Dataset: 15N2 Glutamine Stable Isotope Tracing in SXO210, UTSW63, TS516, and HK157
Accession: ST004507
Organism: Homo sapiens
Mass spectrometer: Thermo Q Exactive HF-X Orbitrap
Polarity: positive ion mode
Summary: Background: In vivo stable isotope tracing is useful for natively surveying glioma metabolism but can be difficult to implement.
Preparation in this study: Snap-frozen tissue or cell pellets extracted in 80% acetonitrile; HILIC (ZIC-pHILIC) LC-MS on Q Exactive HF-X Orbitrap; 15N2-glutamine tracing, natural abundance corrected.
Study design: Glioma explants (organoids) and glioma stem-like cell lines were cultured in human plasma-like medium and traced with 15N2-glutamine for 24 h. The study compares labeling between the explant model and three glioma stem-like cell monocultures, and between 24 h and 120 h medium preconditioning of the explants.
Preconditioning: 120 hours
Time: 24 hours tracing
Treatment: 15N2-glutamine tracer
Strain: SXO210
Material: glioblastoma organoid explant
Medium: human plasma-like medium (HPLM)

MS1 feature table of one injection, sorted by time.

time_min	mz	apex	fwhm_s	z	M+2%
1.86	604.403	2.3e5	25	-	-
1.86	742.615	2.0e5	9	-	-
1.86	312.201	1.8e5	13	-	-
1.86	548.288	1.8e5	15	-	-
1.86	110.060	1.5e5	16	-	-
1.86	339.200	1.4e5	18	-	-
1.86	282.154	1.4e5	8	-	-
1.86	111.091	1.1e5	9	-	-
1.88	461.284	3.5e5	44	-	-
1.88	143.081	3.3e5	9	-	-
1.88	475.294	1.5e5	6	-	-
1.88	216.047	1.4e5	8	-	-
1.88	258.242	9.2e4	9	-	-
1.88	195.138	8.8e4	8	-	-
1.89	332.169	6.1e5	14	1	-
1.89	212.098	3.7e5	31	-	-
1.89	212.097	3.4e5	11	-	-
1.89	504.263	2.9e5	14	-	-
1.89	272.149	2.4e5	48	-	-
1.89	447.115	1.2e5	9	-	-
1.91	215.978	4.7e5	8	-	-
1.91	714.584	1.9e5	15	-	-
1.91	161.046	1.7e5	11	-	-
1.91	139.111	7.6e4	10	-	-
1.93	460.236	4.1e5	16	-	-
1.93	756.631	1.9e5	7	-	-
1.93	304.247	1.8e5	19	-	-
1.93	244.154	1.5e5	27	-	-
1.93	551.630	1.4e5	6	-	-
1.93	97.039	1.4e5	25	-	-
1.93	153.091	1.1e5	26	-	-
1.95	373.061	4.1e5	14	-	-
1.95	352.131	3.1e5	13	-	-
1.95	144.102	2.2e5	31	-	-
1.95	133.105	2.0e5	8	-	-
1.95	273.261	1.0e5	16	-	-
1.97	86.096	5.6e5	7	-	-
1.97	155.154	4.9e5	11	-	-
1.97	680.478	4.5e5	9	1	-
1.97	384.770	3.8e5	7	-	-
1.97	536.163	3.0e5	8	1	-
1.97	522.595	2.6e5	21	-	-
1.97	284.221	2.4e5	22	-	-
1.97	590.387	2.3e5	28	-	-
1.97	404.226	1.9e5	18	-	-
1.97	97.076	1.9e5	31	-	-
1.97	576.369	1.9e5	26	-	-
1.97	463.330	1.6e5	9	-	-
1.97	491.373	1.5e5	13	-	-
1.97	94.929	1.5e5	19	-	-
1.97	610.574	1.4e5	15	-	-
1.97	313.272	1.4e5	5	-	-
1.97	397.221	1.1e5	22	-	-
1.97	689.494	1.1e5	9	-	-
1.99	89.059	6.3e5	10	-	-
1.99	357.087	6.0e5	13	-	-
1.99	189.052	5.5e5	8	-	-
1.99	114.037	5.1e5	11	-	-
1.99	427.303	4.7e5	15	-	-
1.99	336.325	4.3e5	10	-	-
1.99	98.984	4.1e5	7	-	-
1.99	267.171	4.0e5	13	-	-
1.99	414.213	2.5e5	16	-	-
1.99	540.445	2.4e5	10	-	-
1.99	526.429	2.3e5	14	-	-
1.99	191.142	2.2e5	15	-	-
1.99	802.272	2.2e5	8	-	-
1.99	279.158	2.2e5	11	-	-
1.99	570.455	2.1e5	13	-	-
1.99	496.418	2.0e5	22	-	-
1.99	414.319	1.9e5	9	-	-
1.99	607.389	1.9e5	9	-	-
1.99	391.283	1.8e5	9	-	-
1.99	658.506	1.6e5	9	-	-
1.99	679.479	1.6e5	5	-	-
1.99	404.247	1.5e5	7	-	-
1.99	136.112	1.5e5	23	-	-
1.99	361.234	1.4e5	7	-	-
1.99	168.065	1.3e5	7	-	-
1.99	502.336	1.2e5	14	-	-
2.01	398.240	7.3e5	9	-	-
2.01	354.335	5.4e5	16	-	-
2.01	708.486	4.9e5	11	1	-
2.01	752.514	3.9e5	9	1	-
2.01	593.439	3.7e5	10	2	-
2.01	546.398	3.7e5	11	1	-
2.01	571.425	3.4e5	10	2	-
2.01	549.414	3.2e5	10	2	-
2.01	328.320	3.1e5	10	-	-
2.01	116.107	3.0e5	13	-	-
2.01	615.453	2.9e5	8	2	-
2.01	405.260	2.8e5	8	-	-
2.01	659.981	2.7e5	7	-	-
2.01	512.413	2.7e5	13	-	-
2.01	339.344	2.6e5	11	-	-
2.01	637.967	2.5e5	10	-	-
2.01	579.423	2.3e5	9	-	-
2.01	614.481	2.3e5	11	-	-
2.01	329.315	2.1e5	17	-	-
2.01	600.465	2.0e5	10	-	-
2.01	368.263	2.0e5	14	-	-
2.01	766.528	1.9e5	8	-	-
2.01	515.356	1.9e5	5	-	-
2.01	584.470	1.8e5	11	-	-
2.01	546.361	1.8e5	7	-	-
2.01	493.312	1.8e5	9	-	-
2.01	509.286	1.8e5	14	-	-
2.01	162.038	1.8e5	11	-	-
2.01	169.126	1.7e5	10	-	-
2.01	419.314	1.7e5	9	-	-
2.01	424.361	1.7e5	22	-	-
2.01	672.523	1.6e5	6	-	-
2.01	644.491	1.5e5	23	-	-
2.01	284.294	1.2e5	23	-	-
2.01	510.434	1.1e5	8	-	-
2.01	553.312	1.1e5	10	-	-
2.01	212.200	1.0e5	10	-	-
2.03	216.122	5.8e5	14	-	-
2.03	383.278	4.5e5	13	-	-
2.03	590.423	4.0e5	14	1	-
2.03	270.315	3.4e5	24	-	-
2.03	527.400	3.2e5	11	2	-
2.03	505.388	2.9e5	9	-	-
2.03	722.502	2.8e5	10	1	-
2.03	438.194	2.6e5	8	-	-
2.03	357.282	2.5e5	7	-	-
2.03	796.539	2.5e5	11	-	-
2.03	557.411	2.1e5	14	2	-
2.03	421.233	2.0e5	15	-	-
2.03	525.372	1.8e5	10	-	-
2.03	300.681	1.4e5	18	-	-
2.03	590.351	1.4e5	16	-	-
2.03	504.350	1.4e5	8	-	-
2.03	476.190	1.3e5	8	-	-
2.03	458.310	1.0e5	13	-	-
2.05	272.221	7.3e5	13	1	-
2.05	254.211	7.2e5	16	1	-
2.05	572.434	2.7e5	23	-	-
2.05	435.280	2.2e5	19	-	-
2.05	623.450	2.1e5	7	2	-
2.05	452.392	2.1e5	9	-	-
2.05	659.478	2.0e5	8	-	-
2.05	385.272	1.8e5	15	-	-
2.05	120.055	1.8e5	7	-	-
2.05	342.211	1.7e5	16	-	-
2.05	79.021	1.7e5	8	-	-
2.05	460.325	1.6e5	11	-	-
2.05	434.242	1.6e5	15	-	-
2.05	324.237	1.3e5	10	-	-
2.05	114.073	1.0e5	11	-	-
2.07	266.232	3.2e5	9	-	-
2.07	286.164	1.6e5	8	-	-
2.07	681.491	1.3e5	7	-	-
2.07	282.278	1.2e5	21	-	-
2.08	271.187	4.9e5	11	-	-
2.08	123.080	4.3e5	13	-	-
2.08	372.200	1.9e5	11	-	-
2.08	368.190	1.7e5	9	-	-
2.08	149.059	1.6e5	17	-	-
2.08	514.393	1.6e5	50	-	-
2.08	356.351	1.6e5	31	-	-
2.08	322.193	1.4e5	16	-	-
2.08	548.377	1.2e5	6	-	-
2.08	628.497	8.4e4	14	-	-
2.10	300.179	4.0e5	23	-	-
2.10	96.044	3.6e5	9	-	-
2.10	206.102	3.0e5	10	-	-
2.10	234.206	2.9e5	21	-	-
2.10	240.195	2.7e5	13	-	-
2.10	599.351	2.6e5	19	-	-
2.10	743.393	2.6e5	21	-	-
2.10	258.205	2.1e5	13	-	-
2.10	318.190	2.0e5	13	-	-
2.10	474.231	1.7e5	9	-	-
2.10	260.148	1.6e5	7	-	-
2.10	133.101	1.4e5	16	-	-
2.10	298.185	1.3e5	11	-	-
2.10	131.070	9.5e4	8	-	-
2.10	469.183	9.5e4	6	-	-
2.12	268.262	3.3e5	19	-	-
2.12	685.388	3.1e5	25	-	-
2.12	285.289	1.3e5	10	-	-
2.14	112.895	3.1e5	15	-	-
2.14	447.199	1.6e5	18	-	-
2.14	355.159	1.1e5	6	-	-
2.14	128.070	1.1e5	7	-	-
2.16	371.325	5.4e5	23	-	-
2.16	147.055	3.4e5	16	-	-
2.16	227.175	2.6e5	14	-	-
2.16	442.334	2.2e5	19	-	-
2.16	89.079	1.6e5	25	-	-
2.16	415.230	1.5e5	17	-	-
2.16	264.084	1.5e5	6	-	-
2.16	616.460	1.4e5	10	-	-
2.16	172.152	1.2e5	9	-	-
2.16	643.378	1.2e5	22	-	-
2.16	135.116	1.2e5	23	-	-
2.16	251.184	1.1e5	11	-	-
2.16	139.111	1.0e5	14	-	-
2.18	372.185	5.2e5	11	-	-
